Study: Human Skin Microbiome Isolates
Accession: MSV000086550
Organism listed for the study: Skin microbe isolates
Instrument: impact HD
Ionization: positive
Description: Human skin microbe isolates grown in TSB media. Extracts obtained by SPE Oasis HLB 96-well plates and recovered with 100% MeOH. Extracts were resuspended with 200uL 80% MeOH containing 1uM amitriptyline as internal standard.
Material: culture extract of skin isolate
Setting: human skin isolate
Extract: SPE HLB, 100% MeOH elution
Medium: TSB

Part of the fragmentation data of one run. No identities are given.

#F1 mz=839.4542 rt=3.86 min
(169.112 221)
(227.086 248)
(263.128 173)
(310.129 167)
(340.177 129)
(381.206 351)
(409.202 858)
(410.206 217)
(455.262 125)
(480.279 213)
(489.234 344)
(508.274 999)
(509.277 294)
(583.323 530)
(584.325 208)
(607.344 412)
(608.347 137)
(809.422 100)

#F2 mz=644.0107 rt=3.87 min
(70.032 248)
(84.049 173)
(86.065 253)
(110.045 167)
(120.056 274)
(127.061 288)
(129.075 246)
(143.095 206)
(155.061 246)
(169.113 195)
(171.055 294)
(189.067 261)
(199.091 206)
(229.137 249)
(259.165 170)
(263.125 458)
(360.182 327)
(644.011 999)

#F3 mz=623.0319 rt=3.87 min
(189.067 54)
(289.931 66)
(290.915 41)
(331.944 93)
(351.951 95)
(353.948 42)
(393.963 211)
(395.960 40)
(413.970 126)
(415.966 131)
(455.982 195)
(457.980 65)
(475.989 219)
(477.985 358)
(540.004 986)
(541.005 88)
(558.015 332)
(623.031 999)

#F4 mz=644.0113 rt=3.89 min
(70.032 163)
(86.065 225)
(120.055 216)
(127.060 139)
(129.078 162)
(143.092 112)
(155.058 211)
(171.054 135)
(183.128 139)
(189.068 118)
(217.117 97)
(229.140 139)
(254.197 101)
(263.127 198)
(280.132 150)
(360.184 141)
(641.338 158)
(644.010 999)

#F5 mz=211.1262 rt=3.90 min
(70.032 681)
(72.011 156)
(86.065 128)
(98.031 717)
(112.000 170)
(114.064 442)
(116.981 88)
(123.000 141)
(130.978 99)
(134.999 109)
(138.103 819)
(153.044 130)
(154.051 877)
(155.132 125)
(183.130 403)
(185.055 169)
(209.113 115)
(211.127 999)

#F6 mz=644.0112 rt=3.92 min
(70.031 222)
(86.065 168)
(120.055 186)
(129.077 194)
(171.055 134)
(183.129 170)
(189.067 135)
(211.127 131)
(227.102 247)
(229.138 249)
(255.097 837)
(256.102 168)
(263.125 193)
(280.132 193)
(283.095 999)
(284.101 176)
(380.154 401)
(644.010 851)

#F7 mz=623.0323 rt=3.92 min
(269.924 46)
(287.935 42)
(289.931 63)
(331.944 125)
(351.951 78)
(353.948 50)
(373.957 43)
(393.965 190)
(413.971 132)
(415.967 133)
(455.983 179)
(457.980 56)
(475.990 220)
(477.986 367)
(540.004 984)
(541.007 100)
(558.016 309)
(623.032 999)

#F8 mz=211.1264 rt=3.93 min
(70.032 494)
(72.011 99)
(86.066 306)
(98.031 697)
(112.000 81)
(114.065 622)
(122.999 174)
(125.045 78)
(127.061 71)
(134.999 203)
(137.046 77)
(138.103 722)
(153.043 83)
(154.051 999)
(155.132 143)
(166.099 129)
(183.129 415)
(211.127 946)

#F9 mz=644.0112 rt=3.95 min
(70.032 359)
(86.030 158)
(86.066 213)
(110.043 158)
(115.059 193)
(120.055 181)
(127.062 156)
(129.077 180)
(155.060 174)
(169.112 235)
(183.129 210)
(189.067 213)
(227.102 303)
(229.138 484)
(255.099 735)
(283.096 999)
(380.152 266)
(644.012 751)

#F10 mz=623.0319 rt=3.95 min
(189.068 52)
(289.931 56)
(331.944 101)
(351.951 83)
(373.957 39)
(393.964 192)
(413.971 121)
(415.966 121)
(455.983 169)
(457.979 56)
(475.990 184)
(477.986 328)
(478.984 43)
(540.005 918)
(541.007 96)
(558.015 293)
(623.032 999)

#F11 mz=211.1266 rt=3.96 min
(70.032 456)
(86.065 278)
(98.031 692)
(110.032 92)
(114.065 297)
(122.997 95)
(130.977 101)
(134.999 140)
(138.103 774)
(153.045 87)
(154.051 650)
(155.057 116)
(155.131 109)
(166.100 150)
(167.039 103)
(183.129 310)
(193.057 94)
(211.127 999)

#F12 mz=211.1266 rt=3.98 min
(70.032 692)
(86.066 319)
(98.031 717)
(111.999 145)
(114.064 387)
(122.998 160)
(127.061 104)
(138.103 641)
(140.119 114)
(148.989 119)
(153.043 129)
(154.052 811)
(155.132 142)
(169.056 442)
(183.131 483)
(193.057 305)
(194.098 184)
(211.126 999)

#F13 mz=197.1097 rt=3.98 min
(70.032 459)
(71.034 60)
(72.048 231)
(98.031 598)
(99.038 60)
(100.046 125)
(111.998 108)
(121.049 50)
(124.086 535)
(136.025 49)
(137.053 51)
(141.116 204)
(153.044 228)
(154.051 999)
(169.112 472)
(180.082 99)
(195.095 56)
(197.110 467)

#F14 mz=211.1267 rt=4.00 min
(70.031 772)
(86.065 298)
(92.990 124)
(98.030 641)
(114.065 355)
(122.999 163)
(130.975 195)
(134.999 283)
(138.104 599)
(154.051 818)
(155.132 153)
(166.103 117)
(167.040 103)
(169.057 317)
(183.129 464)
(193.058 294)
(194.098 101)
(211.127 999)

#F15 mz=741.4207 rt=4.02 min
(227.101 103)
(231.154 44)
(255.099 487)
(256.102 80)
(283.095 999)
(284.099 173)
(380.153 919)
(381.157 246)
(465.245 96)
(493.242 229)
(494.245 85)
(606.328 40)

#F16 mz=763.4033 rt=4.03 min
(70.032 32)
(189.067 47)
(229.137 31)
(244.114 44)
(255.099 34)
(283.095 63)
(364.211 40)
(380.152 51)
(463.285 184)
(464.286 41)
(618.326 39)
(646.321 59)
(647.321 29)
(664.332 145)
(665.340 48)
(745.395 99)
(746.394 51)
(763.403 999)

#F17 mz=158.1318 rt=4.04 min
(74.977 192)
(82.948 145)
(83.984 378)
(92.990 999)
(98.946 110)
(98.991 81)
(101.997 58)
(112.001 536)
(112.962 223)
(115.027 97)
(117.034 73)
(121.007 172)
(130.040 504)
(130.976 264)
(131.047 88)
(132.056 115)
(143.051 55)
(148.988 152)

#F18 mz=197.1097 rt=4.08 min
(70.031 467)
(72.047 158)
(98.031 606)
(100.047 133)
(111.999 72)
(124.087 586)
(125.090 56)
(126.056 46)
(137.045 97)
(141.115 161)
(149.087 61)
(152.086 62)
(153.044 163)
(154.051 999)
(155.056 79)
(169.113 241)
(180.084 44)
(197.110 415)

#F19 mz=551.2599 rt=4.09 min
(147.053 73)
(213.049 71)
(229.138 74)
(244.114 148)
(280.132 999)
(281.136 184)
(308.128 350)
(309.130 88)
(549.369 50)

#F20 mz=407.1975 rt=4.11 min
(110.044 11)
(120.055 8)
(129.077 11)
(130.977 12)
(148.989 8)
(169.113 7)
(170.037 8)
(197.110 8)
(211.124 10)
(263.070 19)
(308.115 13)
(322.125 8)
(351.132 150)
(352.139 23)
(353.138 8)
(405.217 15)
(405.257 12)
(407.198 999)

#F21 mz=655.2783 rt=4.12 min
(70.031 24)
(86.065 18)
(110.044 17)
(115.060 21)
(116.043 16)
(120.055 25)
(129.078 24)
(155.060 16)
(169.114 18)
(171.054 15)
(183.131 17)
(229.138 16)
(263.128 30)
(283.130 15)
(301.157 16)
(360.179 23)
(596.267 23)
(655.278 999)

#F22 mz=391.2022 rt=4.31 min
(110.043 30)
(113.034 37)
(120.056 20)
(130.977 40)
(136.051 14)
(148.989 53)
(177.108 43)
(196.185 15)
(197.112 37)
(209.044 50)
(210.048 13)
(223.029 13)
(235.103 13)
(373.177 69)
(374.180 29)
(389.213 162)
(391.202 999)

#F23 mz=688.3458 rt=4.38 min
(70.031 94)
(127.061 62)
(129.077 92)
(171.054 63)
(183.129 626)
(184.130 67)
(211.127 575)
(212.129 80)
(229.138 87)
(250.045 91)
(268.059 286)
(326.197 264)
(327.197 88)
(335.140 999)
(336.144 251)
(363.137 751)
(364.139 124)
(460.192 145)

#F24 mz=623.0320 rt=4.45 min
(269.923 42)
(289.932 52)
(331.944 100)
(351.951 76)
(353.948 40)
(393.964 195)
(413.971 141)
(415.966 117)
(455.983 176)
(457.979 60)
(475.990 197)
(477.985 346)
(478.985 44)
(540.004 935)
(541.006 99)
(558.015 298)
(623.032 999)

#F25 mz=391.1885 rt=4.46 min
(154.994 44)
(211.061 271)
(212.065 46)
(227.057 76)
(303.094 35)
(318.118 100)
(335.121 187)
(336.125 41)
(359.160 370)
(360.163 84)
(374.183 799)
(375.187 222)
(376.184 55)
(391.187 999)

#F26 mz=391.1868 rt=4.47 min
(154.994 56)
(211.061 319)
(212.064 60)
(227.057 81)
(303.094 41)
(318.118 128)
(335.122 193)
(336.125 40)
(359.159 458)
(360.163 140)
(374.183 903)
(375.186 276)
(376.185 55)
(391.187 999)

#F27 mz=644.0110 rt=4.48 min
(70.032 84)
(120.053 62)
(127.059 52)
(129.077 112)
(155.061 57)
(171.058 60)
(185.070 63)
(187.008 46)
(226.140 57)
(254.134 52)
(298.105 46)
(374.110 45)
(389.218 48)
(391.192 129)
(392.190 94)
(447.220 43)
(511.758 48)
(644.012 999)

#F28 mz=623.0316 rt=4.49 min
(289.931 64)
(290.916 39)
(331.945 107)
(351.952 77)
(393.964 182)
(413.970 125)
(415.965 116)
(455.982 179)
(457.978 59)
(475.990 202)
(477.985 364)
(540.004 936)
(541.007 98)
(558.015 301)
(623.032 999)

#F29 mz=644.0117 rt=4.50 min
(70.032 60)
(84.013 47)
(129.078 122)
(136.051 47)
(143.058 48)
(148.988 63)
(150.988 48)
(155.058 50)
(167.002 52)
(213.083 45)
(229.138 51)
(263.125 117)
(306.139 45)
(336.120 46)
(343.112 50)
(391.189 78)
(641.273 64)
(644.010 999)

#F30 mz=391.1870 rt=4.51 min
(154.993 54)
(179.031 44)
(195.065 40)
(211.061 301)
(212.064 62)
(227.059 89)
(318.117 97)
(335.121 237)
(359.160 500)
(360.162 119)
(374.184 961)
(375.186 249)
(376.188 50)
(389.186 51)
(389.213 44)
(391.187 999)

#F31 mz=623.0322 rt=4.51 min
(289.931 61)
(331.944 101)
(351.952 72)
(393.964 198)
(413.970 129)
(415.966 136)
(455.983 170)
(457.980 60)
(475.990 195)
(477.986 347)
(540.004 952)
(541.006 96)
(558.016 295)
(623.032 999)

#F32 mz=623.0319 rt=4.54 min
(289.931 58)
(331.943 110)
(351.952 76)
(353.947 44)
(393.964 183)
(413.970 115)
(415.966 117)
(455.982 163)
(457.979 60)
(475.989 179)
(477.986 338)
(540.004 921)
(541.006 100)
(558.015 299)
(623.032 999)

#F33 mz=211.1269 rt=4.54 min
(70.031 619)
(86.064 211)
(92.990 65)
(98.031 999)
(110.031 77)
(111.999 69)
(114.064 219)
(122.995 90)
(127.061 87)
(138.104 579)
(153.044 116)
(154.050 971)
(155.133 183)
(165.052 77)
(183.129 420)
(184.131 62)
(194.097 89)
(211.126 857)

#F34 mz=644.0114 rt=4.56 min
(70.032 93)
(86.028 70)
(119.060 78)
(120.057 96)
(129.076 65)
(130.976 70)
(136.053 66)
(155.062 87)
(171.057 71)
(172.092 78)
(197.106 64)
(226.141 77)
(391.200 85)
(437.189 989)
(438.188 168)
(447.172 58)
(453.174 97)
(644.010 999)

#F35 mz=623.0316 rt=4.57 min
(289.931 52)
(291.927 41)
(331.943 106)
(351.952 69)
(353.948 42)
(393.964 206)
(395.960 40)
(413.972 138)
(415.967 128)
(455.983 158)
(457.980 53)
(475.990 197)
(477.985 346)
(478.983 42)
(540.004 975)
(541.007 109)
(558.015 288)
(623.032 999)

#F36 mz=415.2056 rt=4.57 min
(91.023 65)
(107.057 77)
(119.059 999)
(120.062 158)
(135.055 134)

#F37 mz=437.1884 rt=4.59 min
(397.174 999)
(398.178 234)
(415.185 236)
(416.188 58)
(437.188 792)

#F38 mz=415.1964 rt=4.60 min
(91.023 45)
(107.057 78)
(119.059 999)
(120.061 92)
(135.058 138)
(358.191 42)
(375.190 128)
(397.175 53)

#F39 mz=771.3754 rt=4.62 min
(397.174 999)
(398.177 260)
(399.175 70)
(415.185 234)
(416.188 59)

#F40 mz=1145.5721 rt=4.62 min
(397.174 999)
(398.178 242)
(399.175 63)
(415.185 231)
(416.189 56)
(771.375 78)
(772.378 42)

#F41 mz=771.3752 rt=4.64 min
(397.174 999)
(398.178 270)
(399.176 72)
(415.185 243)
(416.190 59)

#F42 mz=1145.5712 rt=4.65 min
(397.175 999)
(398.178 232)
(399.172 61)
(415.186 251)
(416.189 66)
(771.376 46)

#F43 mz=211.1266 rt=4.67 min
(70.032 519)
(72.011 92)
(86.065 388)
(98.030 694)
(110.032 80)
(114.064 445)
(122.999 71)
(127.061 82)
(130.974 95)
(138.104 626)
(139.108 75)
(148.991 92)
(153.042 187)
(154.051 957)
(155.134 176)
(183.129 359)
(194.108 71)
(211.127 999)

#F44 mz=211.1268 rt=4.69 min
(70.031 693)
(72.012 136)
(82.948 79)
(86.065 351)
(92.991 137)
(98.031 696)
(112.000 93)
(114.064 289)
(122.997 74)
(127.061 115)
(138.104 777)
(153.044 185)
(154.051 999)
(155.133 192)
(166.100 129)
(183.130 399)
(194.104 75)
(211.127 970)

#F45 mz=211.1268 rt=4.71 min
(70.032 587)
(72.011 127)
(86.065 264)
(92.990 100)
(98.031 999)
(112.000 109)
(114.064 307)
(122.996 84)
(127.062 84)
(134.999 77)
(138.103 607)
(153.043 95)
(154.051 859)
(155.057 92)
(155.132 108)
(183.130 376)
(209.135 91)
(211.127 684)

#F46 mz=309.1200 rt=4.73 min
(135.092 58)
(294.267 999)
(295.270 103)
(309.119 198)

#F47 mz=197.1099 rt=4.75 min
(70.032 326)
(72.047 187)
(92.991 108)
(98.031 686)
(100.047 59)
(111.999 57)
(124.087 306)
(125.090 63)
(141.116 144)
(148.989 67)
(153.044 135)
(154.051 999)
(155.057 51)
(169.113 180)
(197.109 361)

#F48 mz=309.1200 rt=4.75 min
(83.052 64)
(95.055 51)
(115.012 42)
(119.058 48)
(121.078 44)
(130.977 90)
(148.988 70)
(211.059 110)
(237.205 44)
(294.268 802)
(295.270 94)
(309.121 999)

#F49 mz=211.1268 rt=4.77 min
(70.032 713)
(72.012 133)
(86.065 95)
(92.989 152)
(98.031 877)
(110.032 101)
(112.000 134)
(114.064 282)
(127.061 147)
(130.977 104)
(138.104 759)
(153.045 182)
(154.051 862)
(155.057 137)
(155.132 139)
(183.129 353)
(209.134 99)
(211.126 999)

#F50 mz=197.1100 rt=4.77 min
(70.032 648)
(71.037 56)
(72.047 144)
(98.031 663)
(100.046 127)
(105.007 50)
(111.999 60)
(124.086 470)
(141.116 246)
(148.988 65)
(153.043 187)
(154.051 999)
(155.052 67)
(169.112 514)
(180.081 57)
(197.110 487)

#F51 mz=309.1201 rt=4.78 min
(115.012 85)
(130.975 198)
(148.989 96)
(162.085 59)
(167.001 50)
(195.063 57)
(211.061 275)
(212.066 59)
(228.070 55)
(294.269 328)
(309.119 999)

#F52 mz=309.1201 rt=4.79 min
(107.058 48)
(109.072 71)
(130.976 139)
(148.991 131)
(154.990 92)
(167.000 54)
(193.044 50)
(195.065 90)
(211.060 356)
(294.264 81)
(309.120 999)

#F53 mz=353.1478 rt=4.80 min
(130.977 186)
(148.989 124)
(166.958 49)
(167.001 75)
(184.969 83)
(187.006 37)
(191.010 32)
(213.091 38)
(223.028 59)
(297.087 49)
(351.123 34)
(351.198 38)
(353.148 999)

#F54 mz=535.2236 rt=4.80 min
(130.978 64)
(349.129 61)
(367.137 41)
(369.131 68)
(385.149 67)
(387.144 81)
(405.156 197)
(423.168 160)
(424.172 47)
(441.174 54)
(443.170 250)
(444.175 70)
(461.183 999)
(462.185 338)
(463.181 44)
(479.194 359)
(480.198 68)

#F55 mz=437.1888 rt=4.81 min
(95.058 47)
(121.076 52)
(129.075 57)
(133.038 43)
(135.058 43)
(161.084 82)
(167.002 87)
(171.044 45)
(212.063 45)
(262.119 42)
(280.130 253)
(303.111 39)
(304.111 46)
(397.173 195)
(415.183 44)
(435.177 45)
(435.268 61)
(437.188 999)

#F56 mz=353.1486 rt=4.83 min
(82.950 36)
(130.977 215)
(148.989 80)
(167.000 101)
(184.973 39)
(223.032 82)
(267.105 46)
(353.148 999)

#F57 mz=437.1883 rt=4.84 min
(70.031 56)
(129.077 63)
(167.038 90)
(185.052 194)
(195.037 48)
(213.050 131)
(214.050 45)
(262.120 74)
(280.132 999)
(281.134 125)
(303.104 49)
(308.126 59)
(397.171 150)
(437.187 502)

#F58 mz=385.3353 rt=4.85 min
(84.050 999)
(85.052 77)
(129.077 431)
(130.062 847)
(130.086 62)
(130.976 94)
(131.064 80)
(147.089 342)
(148.987 61)
(167.003 49)
(176.989 61)
(296.283 68)
(341.309 125)
(349.314 49)
(385.333 171)

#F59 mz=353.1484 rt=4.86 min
(129.074 43)
(130.977 112)
(148.988 121)
(166.954 52)
(167.001 58)
(197.111 30)
(223.032 47)
(241.055 36)
(353.147 999)

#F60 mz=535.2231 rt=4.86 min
(120.057 41)
(280.132 93)
(387.146 81)
(405.157 169)
(423.166 147)
(441.179 59)
(443.172 207)
(444.175 55)
(461.185 999)
(462.189 247)
(463.186 110)
(479.193 285)
(480.194 69)

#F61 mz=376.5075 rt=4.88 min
(130.977 408)
(148.990 222)
(167.003 100)
(197.976 56)
(211.062 191)
(211.128 73)
(212.063 99)
(223.035 205)
(255.217 999)
(256.221 226)
(257.111 55)
(302.121 83)
(319.126 97)
(333.180 54)
(343.164 82)
(358.187 917)
(359.192 147)
(374.324 64)

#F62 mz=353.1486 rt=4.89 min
(112.967 38)
(130.976 148)
(148.988 153)
(166.958 54)
(167.000 84)
(187.008 46)
(197.110 71)
(211.126 38)
(223.033 61)
(267.103 46)
(353.148 999)

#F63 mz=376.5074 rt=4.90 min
(95.057 118)
(112.961 63)
(120.054 77)
(130.031 71)
(130.975 250)
(148.989 286)
(167.000 117)
(191.001 66)
(211.059 214)
(213.056 70)
(223.033 465)
(255.218 219)
(288.118 109)
(319.126 85)
(333.173 92)
(343.161 183)
(358.186 999)
(359.194 175)

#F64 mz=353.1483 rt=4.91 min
(84.928 31)
(107.019 30)
(130.979 75)
(148.989 167)
(166.955 55)
(167.001 54)
(184.971 34)
(208.956 37)
(223.029 101)
(267.114 30)
(282.103 30)
(351.166 44)
(351.205 42)
(353.150 999)

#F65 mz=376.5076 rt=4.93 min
(130.978 442)
(148.054 149)
(148.989 675)
(166.961 114)
(167.001 252)
(169.076 98)
(211.062 303)
(223.032 432)
(319.127 262)
(333.179 129)
(343.163 201)
(358.187 999)
(359.192 274)
(360.183 135)

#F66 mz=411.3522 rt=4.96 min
(83.055 50)
(84.050 807)
(101.076 53)
(107.058 56)
(121.074 76)
(129.077 780)
(130.061 999)
(130.977 106)
(131.063 67)
(133.965 52)
(135.093 81)
(147.090 519)
(148.989 92)
(195.064 65)
(228.960 59)
(392.149 58)
(409.145 66)
(411.350 513)

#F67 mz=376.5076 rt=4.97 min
(112.964 150)
(130.975 636)
(148.990 432)
(167.003 144)
(211.061 386)
(211.127 148)
(223.035 533)
(319.128 129)
(343.160 256)
(358.187 999)
(359.192 212)

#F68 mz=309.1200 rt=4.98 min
(95.056 60)
(123.016 69)
(130.977 223)
(133.073 60)
(137.070 54)
(148.987 130)
(149.076 50)
(165.071 74)
(251.081 163)
(279.096 85)
(296.283 521)
(309.120 999)

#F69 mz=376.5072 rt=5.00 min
(130.977 616)
(148.990 398)
(167.000 238)
(205.018 133)
(211.064 241)
(211.124 124)
(223.030 255)
(319.127 137)
(343.167 225)
(358.189 999)
(359.187 102)

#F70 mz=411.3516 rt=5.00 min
(84.050 798)
(91.025 54)
(129.077 796)
(130.061 999)
(131.065 90)
(135.090 109)
(136.907 156)
(138.998 56)
(147.089 481)
(148.989 77)
(167.003 61)
(172.932 55)
(211.061 108)
(228.963 87)
(367.328 79)
(371.156 56)
(394.334 79)
(411.351 558)

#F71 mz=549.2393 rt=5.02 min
(401.159 51)
(419.169 150)
(420.175 46)
(437.185 74)
(457.190 312)
(458.190 73)
(475.200 999)
(476.204 242)
(477.193 58)
(493.213 231)
(547.209 48)
(547.351 46)

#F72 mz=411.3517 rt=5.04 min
(84.050 999)
(85.052 62)
(129.076 131)
(130.061 745)
(131.064 80)
(147.090 321)
(148.092 45)
(317.161 41)
(348.316 107)
(411.351 266)

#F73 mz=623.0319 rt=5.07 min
(289.931 60)
(331.944 91)
(351.952 79)
(353.946 47)
(393.964 199)
(413.971 131)
(415.967 137)
(455.982 184)
(457.978 66)
(475.990 201)
(477.985 337)
(478.983 41)
(540.004 994)
(541.008 90)
(558.015 307)
(623.031 999)

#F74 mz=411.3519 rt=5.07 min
(81.039 60)
(84.049 999)
(85.052 100)
(95.055 44)
(119.063 64)
(129.079 84)
(130.061 621)
(130.977 68)
(131.064 63)
(147.090 261)
(348.316 155)
(411.348 201)
